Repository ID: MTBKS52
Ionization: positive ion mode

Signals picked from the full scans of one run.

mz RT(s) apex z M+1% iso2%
100.515 578 2.0e1 - - -
169.974 578 1.4e1 - - -
115.966 580 2.1e1 - - -
184.978 580 1.7e1 - - -
113.018 580 1.5e1 - - -
112.019 581 6.0e1 - - -
139.987 581 2.1e1 - - -
141.962 582 4.7e1 - - -
333.181 582 2.2e1 - - -
158.002 586 3.4e1 - - -
169.974 586 1.7e1 - - -
186.951 587 3.6e1 - - -
111.524 587 2.0e1 - - -
102.019 587 1.6e1 - - -
158.958 587 8.4e1 - - -
115.964 588 1.7e1 - - -
113.968 590 5.3e1 - - -
128.956 591 3.9e1 - - -
145.931 591 1.4e1 - - -
184.979 591 1.5e1 - - -
141.958 593 3.0e1 - - -
128.952 594 3.9e1 - - -
111.987 594 2.0e1 - - -
186.956 595 3.5e1 - - -
110.020 596 3.0e1 - - -
111.521 596 1.6e1 - - -
169.972 596 1.5e1 - - -
387.170 597 3.0e1 - - -
241.878 598 1.7e1 - - -
100.513 598 2.5e1 - - -
141.960 599 4.2e1 - - -
154.987 600 1.7e1 - - -
139.990 600 2.7e1 - - -
130.969 602 4.4e1 - - -
437.169 604 5.6e1 - - -
502.243 604 2.0e1 - - -
184.984 604 1.6e1 - - -
110.023 605 2.7e1 - - -
143.965 605 1.5e1 - - -
319.290 606 1.6e1 - - -
115.967 606 2.0e1 - - -
361.296 608 1.7e1 - - -
318.286 609 4.4e1 - - -
111.989 609 1.7e1 - - -
184.981 610 1.8e1 - - -
347.282 610 1.8e1 - - -
128.954 612 3.6e1 - - -
110.021 612 2.5e1 - - -
1032.431 613 3.9e1 - - -
335.201 613 2.2e1 - - -
154.988 613 1.9e1 - - -
115.969 613 1.7e1 - - -
158.000 614 2.9e1 - - -
295.211 614 2.0e1 - - -
111.523 614 1.9e1 - - -
112.519 614 1.5e1 - - -
346.277 615 6.6e1 - - -
135.118 615 3.4e1 - - -
191.177 615 3.1e1 - - -
277.197 615 2.0e1 - - -
381.239 615 5.8e1 - - -
360.294 616 8.3e1 - - -
376.283 616 1.9e1 - - -
1043.938 617 2.8e1 - - -
297.226 617 2.6e1 - - -
593.212 617 2.2e1 - - -
573.200 617 1.8e1 - - -
704.270 617 8.5e1 2 72 -
515.286 617 7.6e1 - - -
368.124 617 6.6e1 - - -
243.202 617 5.4e1 - - -
696.334 617 5.0e1 - - -
733.228 617 4.2e1 - - -
673.244 617 3.4e1 - - -
366.123 618 7.6e1 2 43 -
360.289 618 6.8e1 - - -
1375.580 618 5.4e1 - - -
243.207 618 4.5e1 - - -
569.195 618 4.3e1 - - -
571.204 618 4.0e1 - - -
1371.616 618 2.4e1 - - -
633.228 618 2.4e1 - - -
269.169 618 1.6e1 - - -
707.264 618 3.2e1 - - -
1044.417 618 2.9e1 2 76 -
415.188 618 2.3e1 - - -
309.191 618 2.2e1 - - -
100.515 618 1.5e1 - - -
1043.399 619 4.3e1 - - -
368.625 619 3.4e1 2 56 -
337.220 619 6.7e1 - - -
382.242 620 2.2e1 - - -
366.127 621 6.1e1 - - -
191.174 621 2.1e1 - - -
390.298 621 8.1e1 - - -
128.952 621 3.3e1 - - -
779.223 621 2.1e1 - - -
381.242 622 8.8e1 - - -
571.194 623 3.2e1 - - -
575.232 623 2.0e1 - - -
110.023 623 1.9e1 - - -
269.166 623 1.4e1 - - -
677.326 624 7.3e1 - - -
100.512 624 2.1e1 - - -
1032.427 624 3.6e1 - - -
336.241 625 2.6e1 - - -
617.197 627 2.7e1 1 55 -
111.523 627 2.0e1 - - -
540.265 627 5.6e1 1 34 -
287.609 627 1.5e1 - - -
492.234 628 7.3e1 - - -
452.205 628 4.4e1 - - -
115.970 628 1.9e1 - - -
100.515 629 2.5e1 - - -
184.981 629 1.8e1 - - -
1033.444 630 1.8e1 - - -
111.986 630 2.1e1 - - -
130.968 631 3.3e1 - - -
412.179 631 2.6e1 1 26 -
143.961 632 1.9e1 - - -
515.285 633 5.9e1 1 41 -
733.236 633 4.4e1 - - -
460.245 633 2.1e1 - - -
412.192 633 1.7e1 - - -
1375.590 634 3.9e1 1 90 -
706.783 634 3.2e1 - - -
722.380 634 2.4e1 - - -
678.309 634 2.2e1 - - -
715.261 634 2.0e1 - - -
705.271 634 7.6e1 2 73 -
659.307 634 6.3e1 - - -
707.248 634 2.8e1 - - -
728.237 634 1.8e1 - - -
243.201 635 2.9e1 - - -
649.158 635 1.5e1 - - -
309.190 635 2.4e1 - - -
577.227 636 4.5e1 - - -
648.143 636 1.9e1 - - -
366.121 637 3.2e1 - - -
158.001 637 2.8e1 - - -
269.159 637 1.7e1 - - -
595.240 637 7.6e1 - - -
115.968 637 1.8e1 - - -
130.009 637 1.6e1 - - -
468.282 638 4.7e1 - - -
128.955 638 3.4e1 - - -
617.218 638 3.1e1 - - -
702.291 639 3.2e1 - - -
569.199 639 2.2e1 - - -
673.245 640 1.7e1 - - -
498.240 641 1.9e1 - - -
275.186 642 3.0e1 - - -
139.989 642 3.4e1 - - -
492.236 643 4.5e1 - - -
452.216 643 3.1e1 - - -
304.291 643 2.1e1 - - -
1046.454 643 2.1e1 - - -
111.985 643 1.6e1 - - -
186.955 644 3.5e1 - - -
115.970 644 2.3e1 - - -
158.961 645 7.6e1 - - -
182.971 646 2.2e1 - - -
113.967 646 4.8e1 - - -
110.023 646 2.7e1 - - -
1046.444 646 1.4e1 - - -
141.962 647 4.1e1 - - -
111.523 648 2.1e1 - - -
139.987 648 3.0e1 - - -
494.293 649 2.2e1 - - -
128.956 650 3.4e1 - - -
112.519 650 1.6e1 - - -
110.020 650 3.0e1 - - -
111.984 651 1.5e1 - - -
115.968 653 1.9e1 - - -
110.021 655 3.2e1 - - -
158.002 655 2.4e1 - - -
333.124 657 2.9e1 - - -
130.013 657 1.5e1 - - -
140.999 657 1.4e1 - - -
331.116 658 3.4e1 - - -
1017.436 658 1.4e1 - - -
158.005 658 2.2e1 - - -
158.964 659 6.4e1 - - -
577.236 659 5.2e1 - - -
139.987 660 3.5e1 - - -
113.968 661 3.9e1 1 15 -
430.854 661 2.5e1 - - -
494.273 661 1.7e1 - - -
186.955 664 2.4e1 - - -
560.146 666 3.4e1 - - -
1062.327 666 3.1e1 - - -
991.388 666 3.0e1 - - -
307.179 666 2.8e1 - - -
494.286 666 2.7e1 - - -
421.126 666 2.2e1 - - -
259.192 667 3.5e1 - - -
461.156 667 3.2e1 - - -
128.954 667 2.7e1 - - -
533.169 667 2.1e1 - - -
229.036 667 2.8e1 - - -
